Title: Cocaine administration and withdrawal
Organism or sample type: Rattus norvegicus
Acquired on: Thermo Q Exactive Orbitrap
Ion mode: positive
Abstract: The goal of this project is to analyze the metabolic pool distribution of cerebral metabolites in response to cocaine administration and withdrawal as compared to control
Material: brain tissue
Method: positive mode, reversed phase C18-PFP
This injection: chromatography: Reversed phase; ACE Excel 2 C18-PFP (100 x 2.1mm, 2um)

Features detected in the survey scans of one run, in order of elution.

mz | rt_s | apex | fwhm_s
574.4 | 171 | 3.9e4 | 2
733.4 | 171 | 3.9e4 | 5
194.1 | 171 | 3.6e4 | 8
792.4 | 171 | 3.5e4 | 3
557.4 | 171 | 3.1e4 | 2
720.2 | 171 | 3.1e4 | 4
341.4 | 171 | 2.8e4 | 7
605.5 | 171 | 1.0e5 | 5
340.3 | 171 | 6.9e4 | 4
454.3 | 171 | 6.8e4 | 3
426.3 | 171 | 6.7e4 | 5
538.2 | 171 | 5.3e4 | 5
657.5 | 171 | 4.8e4 | 3
542.7 | 171 | 4.4e4 | 3
505.1 | 171 | 4.2e4 | 1
712.8 | 171 | 4.2e4 | 7
524.1 | 171 | 4.1e4 | 3
698.1 | 171 | 3.9e4 | 3
692.2 | 171 | 3.7e4 | 2
705.6 | 171 | 3.5e4 | 3
549.4 | 171 | 3.5e4 | 3
730.2 | 171 | 3.4e4 | 4
687.0 | 171 | 3.3e4 | 2
880.5 | 171 | 3.3e4 | 3
609.9 | 171 | 3.2e4 | 2
683.7 | 171 | 3.0e4 | 3
488.3 | 171 | 2.9e4 | 4
638.5 | 171 | 2.7e4 | 4
602.4 | 171 | 2.7e4 | 3
149.1 | 171 | 8.9e4 | 13
693.7 | 171 | 7.2e4 | 2
950.3 | 171 | 4.1e4 | 3
649.7 | 171 | 4.0e4 | 6
702.5 | 171 | 3.3e4 | 4
635.6 | 171 | 2.9e4 | 4
315.3 | 171 | 2.9e4 | 5
709.6 | 172 | 9.3e4 | 4
809.6 | 172 | 8.2e4 | 4
271.1 | 172 | 7.6e4 | 2
717.5 | 172 | 4.1e4 | 13
